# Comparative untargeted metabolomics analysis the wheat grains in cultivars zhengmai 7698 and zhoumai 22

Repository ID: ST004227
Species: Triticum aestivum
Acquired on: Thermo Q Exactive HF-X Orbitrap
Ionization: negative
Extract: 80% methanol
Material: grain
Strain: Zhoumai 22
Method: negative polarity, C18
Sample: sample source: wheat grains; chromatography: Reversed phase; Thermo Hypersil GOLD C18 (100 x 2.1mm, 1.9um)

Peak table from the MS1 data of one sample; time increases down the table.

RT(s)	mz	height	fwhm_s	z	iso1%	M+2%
592	589.4266	2.5e6	8	1	55	-
592	303.2004	2.1e6	6	-	-	-
592	227.2013	1.8e6	6	-	-	-
592	221.6725	1.8e6	9	-	-	-
592	438.2987	1.6e6	5	-	-	-
592	714.8447	1.6e6	10	-	-	-
592	838.2966	1.3e6	8	-	-	-
592	630.8860	1.3e6	14	-	-	-
592	281.2485	4.9e6	8	1	22	37
592	326.2695	2.4e6	5	-	-	-
592	429.3380	1.4e6	5	-	-	-
593	313.2749	7.7e6	6	1	25	-
593	387.2905	7.6e6	5	1	24	-
593	742.5399	4.2e6	8	1	44	22
593	283.2642	2.6e6	7	-	-	-
593	471.3845	2.5e6	8	1	37	-
593	802.5627	2.3e6	13	1	49	-
593	770.5707	1.9e6	13	-	-	-
593	726.6255	1.6e6	13	1	48	-
593	463.3431	1.5e6	6	-	-	-
593	309.1740	1.3e6	10	-	-	-
593	821.5187	1.3e6	8	-	-	-
593	455.3168	7.7e6	5	1	36	-
593	830.5924	6.9e6	33	-	-	-
593	265.1479	5.4e6	13	1	16	-
593	793.5480	3.4e6	9	1	62	-
593	343.2655	3.4e6	4	1	30	-
593	804.5762	3.0e6	8	1	46	-
593	417.3377	2.9e6	8	1	33	-
593	493.3724	2.6e6	11	1	34	-
593	435.2518	1.9e6	5	-	-	-
593	411.3265	1.7e6	5	-	-	-
593	494.9111	1.6e6	15	-	-	-
594	446.9060	6.0e6	20	-	-	-
594	650.8686	4.5e6	11	1	18	-
594	928.8355	2.8e6	10	-	-	-
595	116.9273	8.2e6	12	-	-	-
595	401.2908	7.8e6	5	1	23	-
595	121.0283	6.8e6	16	-	-	-
595	293.1795	3.0e6	11	1	16	-
595	329.2698	2.5e6	5	1	25	-
595	318.9520	1.6e6	22	-	-	-
595	562.8988	1.6e6	10	-	-	-
595	553.4991	1.6e6	11	-	-	-
595	294.9533	1.4e6	41	-	-	-
595	792.8608	8.6e6	10	-	-	-
595	371.2203	8.4e6	5	1	22	-
595	378.9184	7.8e6	21	-	-	-
595	443.3168	7.2e6	5	1	31	-
595	514.8933	6.8e6	20	1	10	-
595	860.8478	4.6e6	10	1	17	-
595	996.8228	1.6e6	9	-	-	-
595	758.8676	1.4e6	9	-	-	-
596	165.0400	5.8e6	12	-	-	-
596	362.9408	2.3e6	20	-	-	-
596	313.0787	2.0e6	6	-	-	-
596	510.8815	2.2e6	19	-	-	-
596	297.0470	1.5e6	9	-	-	-
596	426.9233	1.4e6	19	-	-	-
597	389.3427	4.4e6	9	-	-	-
597	309.2049	4.1e6	4	1	18	-
597	411.3482	3.6e6	6	1	34	-
597	552.5001	3.1e6	12	-	-	-
597	442.8942	2.2e6	20	-	-	-
597	725.8770	2.1e6	10	-	-	-
597	409.3324	2.0e6	5	1	28	-
597	710.6308	1.9e6	12	-	-	-
597	513.1674	1.4e6	3	-	-	-
598	457.2962	6.6e6	13	-	-	-
598	354.3013	6.1e6	6	1	25	-
598	471.3115	4.4e6	8	1	27	-
598	317.9511	4.3e6	22	-	-	-
598	374.9067	2.1e6	22	-	-	-
599	687.1578	8.2e6	4	1	33	-
599	755.1456	6.6e6	3	1	27	-
599	823.1332	4.2e6	3	-	-	-
599	419.3529	3.6e6	5	1	27	-
599	891.1200	2.6e6	2	1	33	-
599	279.3248	2.1e6	9	-	-	-
599	613.1530	1.8e6	4	-	-	-
599	959.1067	1.6e6	3	-	-	-
599	681.1404	1.4e6	3	-	-	-
599	921.3929	4.9e6	8	-	-	-
599	989.3802	2.5e6	3	1	46	-
599	1057.3671	2.1e6	4	-	-	-
599	545.1662	1.9e6	10	-	-	-
599	664.6253	1.7e6	14	-	-	-
599	480.2731	1.6e6	5	-	-	-
599	888.6789	1.3e6	10	-	-	-
600	853.4053	5.8e6	8	1	51	14
600	425.2720	3.5e6	4	1	24	-
600	1156.6295	1.5e6	7	-	-	-
600	393.2132	1.5e6	9	-	-	-
600	429.3008	5.3e6	5	1	29	-
600	1087.6394	4.2e6	6	-	-	-
600	278.9912	3.5e6	4	-	-	-
600	1050.8551	2.2e6	4	1	75	-
600	280.1472	2.1e6	5	-	-	-
600	473.1663	1.7e6	6	-	-	-
600	1064.8237	1.5e6	5	1	56	-
600	451.3795	1.4e6	3	-	-	-
600	353.3061	1.3e6	6	-	-	-
601	455.3166	8.5e6	3	1	35	-
601	379.1582	7.6e6	5	1	28	-
601	668.6202	4.8e6	12	1	49	-
601	535.5209	4.1e6	11	1	36	-
601	1321.8732	3.4e6	5	1	81	36
601	678.6046	3.2e6	11	1	50	-
601	283.2283	2.7e6	5	-	-	-
601	381.3740	2.2e6	3	-	-	-
601	1060.7959	1.9e6	5	1	71	60
601	1389.8606	1.8e6	5	-	-	-
601	701.4844	1.8e6	13	-	-	-
601	405.1789	1.7e6	8	-	-	-
601	295.2280	1.6e6	8	-	-	-
601	529.3747	1.6e6	3	-	-	-
601	945.6479	1.4e6	5	-	-	-
602	1019.6525	9.8e6	5	1	59	26
602	409.1908	7.5e6	9	1	20	-
602	1253.8856	4.8e6	5	1	84	33
602	814.6417	4.6e6	6	1	59	-
602	425.2562	4.3e6	5	1	21	-
602	643.4262	4.0e6	6	1	39	-
602	1185.8994	3.2e6	5	1	90	40
602	221.6721	2.4e6	5	-	-	-
602	473.4365	2.0e6	7	1	28	-
602	1122.9125	1.7e6	5	1	70	-
602	293.2123	1.7e6	7	-	-	-
602	788.5093	1.6e6	9	-	-	-
602	367.2466	1.5e6	6	-	-	-
602	571.3421	1.4e6	4	-	-	-
602	364.2110	1.3e6	5	-	-	-
602	115.9198	8.8e6	5	-	-	-
602	686.5215	5.4e6	6	1	43	-
602	337.1920	4.5e6	6	1	26	35
602	339.2538	1.4e6	5	-	-	-
603	571.4977	4.4e6	9	1	39	37
603	1155.6271	2.5e6	7	-	-	-
603	367.3217	2.1e6	6	-	-	-
603	635.5258	1.8e6	4	1	57	-
603	221.6758	1.8e6	5	-	-	-
603	711.4141	1.7e6	7	1	59	-
603	1390.8632	1.4e6	6	-	-	-
603	779.4002	1.4e6	6	1	43	-
603	278.7770	1.3e6	3	-	-	-
603	1088.6431	3.4e6	6	-	-	-
603	401.2906	2.7e6	5	1	31	-
603	1135.7399	2.0e6	8	1	55	60
604	922.3960	1.5e6	9	-	-	-
604	477.1781	2.7e6	9	-	-	-
605	1007.5897	2.6e6	5	1	69	28
605	1203.7267	1.3e6	9	-	-	-
606	823.1333	4.4e6	6	1	34	-
606	313.2751	3.4e6	5	1	16	-
606	891.1207	2.2e6	5	1	26	-
606	959.1069	1.3e6	5	-	-	-
607	554.3466	3.0e6	6	1	32	-
607	927.5230	1.6e6	13	1	55	-
607	494.3254	1.6e6	6	1	35	-
607	329.2488	2.3e6	5	1	29	-
609	806.4964	6.0e6	12	1	49	-
609	969.4941	4.6e6	17	1	52	-
609	1037.4818	3.5e6	16	-	-	-
609	592.3626	2.8e6	5	1	32	-
609	1105.4688	2.2e6	15	-	-	-
609	503.2398	2.2e6	6	1	29	-
609	874.4837	2.1e6	10	1	55	-
609	942.4718	1.4e6	11	1	56	-
609	833.5542	1.9e6	7	-	-	-
609	485.3483	1.4e6	6	1	31	-
611	473.3275	3.3e6	6	1	33	-
611	267.2330	2.4e6	7	1	18	-
611	335.2207	1.5e6	6	-	-	-
611	480.3098	8.3e6	6	1	25	5
611	368.3170	4.3e6	5	1	23	-
611	981.5800	2.3e6	7	1	58	19
611	439.2855	1.5e6	5	-	-	-
611	454.9274	1.3e6	15	-	-	-
612	577.2765	5.6e6	7	1	31	-
612	369.2801	4.3e6	5	1	30	-
612	548.2976	1.6e6	5	1	21	-
612	341.3062	1.5e6	7	1	27	-
612	1039.4943	1.5e6	15	-	-	-
613	645.2642	2.1e6	6	1	28	-
613	713.2520	1.5e6	7	1	33	-
613	398.9686	1.3e6	15	-	-	-
613	650.8689	2.6e6	15	1	20	-
614	514.8935	4.1e6	16	-	-	-
614	1038.4855	2.0e6	15	-	-	-
614	971.5062	1.7e6	17	-	-	-
614	792.8611	6.8e6	14	-	-	-
614	327.2906	3.6e6	6	1	23	-
614	582.8812	3.5e6	16	-	-	-
614	725.8772	1.7e6	14	1	48	-
615	378.9185	5.7e6	16	1	8	-
615	657.8891	2.1e6	15	1	40	-
615	362.9410	1.5e6	15	-	-	-
615	758.8673	1.5e6	14	-	-	-
615	996.8234	1.5e6	14	-	-	-
615	690.8798	1.4e6	14	-	-	-
615	313.2387	1.4e6	5	-	-	-
616	283.1105	9.3e6	7	1	17	-
616	457.3327	3.1e6	5	1	34	-
616	369.3374	2.5e6	8	1	24	-
616	562.8987	1.4e6	16	-	-	-
616	325.2749	4.2e6	5	1	21	-
616	446.9061	4.1e6	16	-	-	-
616	928.8356	2.5e6	14	1	17	-
617	860.8480	4.3e6	14	1	17	-
617	453.9265	3.2e6	17	-	-	-
617	718.8560	1.9e6	15	-	-	-
618	397.3322	2.9e6	5	1	27	-
618	646.8572	1.8e6	15	-	-	-
618	522.9148	1.3e6	17	-	-	-
619	329.2487	4.7e6	5	1	25	-
619	831.5959	3.4e6	33	-	-	-
619	423.2520	2.9e6	6	1	22	-
619	568.3617	2.9e6	6	1	34	-
619	510.8816	2.7e6	16	-	-	-
619	567.3518	2.5e6	6	-	-	-
619	578.8693	2.4e6	15	-	-	-
619	1173.4560	1.6e6	14	-	-	-
619	551.3361	1.5e6	7	1	33	-
619	426.9234	1.4e6	17	-	-	-
619	397.2363	1.3e6	5	-	-	-
619	1106.4709	1.3e6	15	-	-	-
619	899.4913	1.6e6	15	-	-	-
619	494.9112	1.3e6	16	-	-	-
620	499.3642	7.4e6	6	1	30	-
620	121.0284	6.0e6	44	-	-	-
620	305.2487	4.0e6	5	1	22	-
620	343.2854	4.0e6	5	1	19	-
620	367.2466	3.5e6	5	1	21	-
620	443.3168	2.7e6	6	1	34	-
622	355.3220	1.9e6	5	1	24	-
622	579.3307	5.8e6	6	1	31	-
622	711.5054	1.6e6	9	-	-	-
622	601.3133	1.4e6	7	1	27	-
623	385.1910	5.2e6	8	1	22	-
623	453.1786	2.1e6	8	-	-	-
623	1151.6140	1.8e6	6	-	-	-
623	874.3966	1.7e6	7	-	-	-
623	788.5097	1.3e6	11	1	47	-
623	457.3325	5.3e6	5	1	38	-
623	661.4692	3.7e6	5	1	38	-
623	419.3531	3.3e6	5	1	31	-
623	394.3326	1.6e6	6	1	27	-
623	726.6262	1.6e6	16	1	45	-
624	355.1583	5.3e6	5	1	30	-
624	947.6527	4.1e6	5	1	60	19
624	811.6781	2.7e6	4	1	47	-
624	756.5994	2.5e6	6	1	55	-
624	1225.8744	1.6e6	4	1	68	-
624	413.3427	1.6e6	4	-	-	-
624	637.5055	1.4e6	5	1	33	-
624	737.4173	9.0e6	6	1	41	9
624	477.3950	7.7e6	9	1	35	6
624	301.2384	4.9e6	5	1	19	-
624	879.6657	4.3e6	4	1	52	14
624	1015.6408	3.1e6	5	1	54	19
624	1083.6267	2.6e6	5	1	51	-
624	687.6305	2.1e6	5	1	52	-
624	595.4257	1.6e6	5	1	39	-
624	1157.8867	1.4e6	4	1	79	31
625	741.5269	9.7e6	21	-	-	-
625	595.1693	9.6e6	8	1	29	6
625	805.4049	5.4e6	6	1	41	12
625	524.2993	2.4e6	6	1	28	-
625	313.1918	2.3e6	5	1	21	31
625	381.3374	1.4e6	6	-	-	-
626	873.3927	3.7e6	7	-	-	-
626	941.3804	2.5e6	7	1	43	-
626	1009.3666	2.0e6	8	1	41	-
626	152.9949	1.5e6	9	-	-	-
626	663.1569	7.6e6	9	1	28	-
626	345.2799	5.4e6	5	1	27	-
626	521.1659	1.4e6	9	1	24	-
627	321.2106	7.0e6	7	1	18	-
627	731.1448	5.6e6	10	1	27	8
627	527.2008	2.2e6	6	1	24	-
627	867.1199	2.1e6	11	1	33	-
627	589.1534	1.5e6	9	-	-	-
627	799.1329	4.4e6	10	1	28	-
627	341.3061	1.6e6	6	1	24	-
627	935.1077	1.4e6	6	1	35	-
628	423.2909	2.0e6	7	1	33	-
629	425.3066	1.8e6	6	1	38	-
630	355.3219	5.6e6	5	1	23	-
630	809.5149	1.7e6	11	-	-	-
630	423.3096	1.4e6	5	1	32	-
631	389.3063	3.8e6	5	1	29	-
631	582.8811	3.4e6	8	1	18	-
631	808.5106	3.8e6	13	-	-	-
631	514.8935	3.7e6	8	1	16	-
631	969.4940	3.4e6	9	1	49	-
631	541.2703	2.8e6	6	1	30	-
631	928.8357	2.7e6	7	1	17	-
631	963.6269	2.3e6	11	-	-	-
631	725.8770	1.8e6	7	1	33	-
631	718.8563	1.8e6	7	1	28	-
631	996.8235	1.8e6	6	-	-	-
631	1105.4692	1.5e6	8	1	69	40
631	876.4973	1.4e6	9	1	48	-
631	714.8447	1.3e6	6	-	-	-
631	630.8866	1.3e6	7	-	-	-
632	403.3067	3.0e6	5	1	28	-
632	700.4937	2.9e6	9	1	44	-
632	1037.4816	2.6e6	8	1	45	28
632	899.4911	1.8e6	13	1	48	-
632	646.8572	1.8e6	8	-	-	-
633	165.0401	8.1e6	7	-	-	-
634	508.3408	5.4e6	8	1	32	-
634	636.3502	1.4e6	6	1	31	-
634	443.2475	5.2e6	5	1	40	10
634	563.3358	2.0e6	7	-	-	-
634	852.5330	1.4e6	13	-	-	-
635	325.2749	6.3e6	5	1	23	-
635	393.2624	1.8e6	5	1	31	-
636	497.2890	1.4e6	8	-	-	-
636	789.4494	6.0e6	5	1	47	13
636	411.2066	3.8e6	6	1	20	-
636	479.1942	1.6e6	7	1	24	-
636	786.5740	1.3e6	9	-	-	-
637	653.4745	7.3e6	5	1	43	10
637	721.4622	6.8e6	5	1	46	10
637	395.3530	4.7e6	9	1	30	-
637	740.5681	4.4e6	6	1	43	11
637	327.2541	4.3e6	5	1	21	-
637	857.4366	4.1e6	5	1	45	11
637	925.4247	3.0e6	5	1	52	-
637	331.2643	3.0e6	5	1	25	-
637	851.5298	2.7e6	12	-	-	-
637	993.4111	2.3e6	6	1	47	-
637	381.1741	2.1e6	8	1	32	-
637	1061.3991	1.8e6	6	1	46	-
637	957.7118	1.8e6	4	1	66	-
637	339.2077	1.8e6	5	1	22	38
637	1025.6996	1.6e6	4	1	56	-
637	1042.7463	1.5e6	5	1	64	-
637	738.5703	1.4e6	9	-	-	-
637	1137.7568	1.4e6	6	-	-	-
638	689.1737	7.8e6	8	1	30	7
638	757.1613	5.7e6	9	1	29	-
638	893.1363	2.7e6	8	1	26	-
639	825.1491	4.3e6	9	1	33	-
639	764.5247	2.8e6	15	1	49	-
639	892.5330	1.6e6	14	-	-	-
639	961.1231	1.5e6	9	1	39	-
641	639.5578	1.3e6	4	1	47	-
642	371.2955	2.8e6	5	1	29	-
642	773.5883	2.6e6	8	1	65	19
642	575.4111	1.8e6	13	1	48	-
642	283.2645	1.3e6	7	-	-	-
642	461.3638	1.3e6	5	1	30	-
643	269.2487	3.2e6	5	1	19	-
643	661.4692	2.9e6	6	1	43	-
643	696.6153	1.7e6	27	-	-	-
643	393.2779	1.6e6	5	-	-	-
643	657.5222	1.9e6	4	1	37	-
644	716.5690	7.5e6	9	1	48	13
644	591.4423	6.9e6	12	1	43	11
644	762.5746	3.1e6	9	1	49	-
644	687.5055	1.3e6	8	1	53	-
646	622.5059	2.2e6	6	1	38	-
647	313.2751	3.4e6	5	1	24	-
647	623.4536	2.6e6	8	1	41	-
647	576.5002	2.5e6	7	1	41	-
647	594.3783	2.3e6	6	1	37	-
647	629.3854	1.5e6	5	1	55	-
649	791.5325	2.8e6	10	1	53	-
649	1105.4687	1.4e6	18	-	-	-
650	813.4910	1.9e6	12	1	46	-
651	351.3269	1.3e6	8	1	34	-
651	269.2487	4.1e6	6	1	16	-
651	337.2361	3.2e6	5	1	20	-
651	593.4788	1.4e6	5	1	34	-
653	485.2286	1.9e6	8	1	24	-
653	375.2517	1.8e6	5	1	22	-
653	121.0283	5.6e6	8	-	-	-
653	327.2904	2.2e6	5	1	27	-
653	562.8987	2.1e6	40	-	-	-
653	814.6059	2.0e6	13	1	53	16
653	1063.6519	2.0e6	5	-	-	-
653	793.8642	1.9e6	35	-	-	-
653	250.9645	1.4e6	82	-	-	-
653	622.8920	1.4e6	34	-	-	-
654	307.2643	5.2e6	6	1	21	-
654	646.8570	2.9e6	38	-	-	-
654	113.9251	2.0e6	22	-	-	-
654	768.6000	6.8e6	12	1	50	16
654	996.8230	3.1e6	32	-	-	-
654	758.8670	3.0e6	32	1	17	-
654	457.4052	2.6e6	8	1	37	-
654	698.8734	1.4e6	35	-	-	-
654	403.3180	1.4e6	5	-	-	-
655	860.8480	8.7e6	34	1	13	8
655	825.5762	7.7e6	11	1	55	19
655	671.4664	7.4e6	7	1	43	13
655	928.8356	5.5e6	33	1	22	-
655	819.5037	4.3e6	8	1	44	10
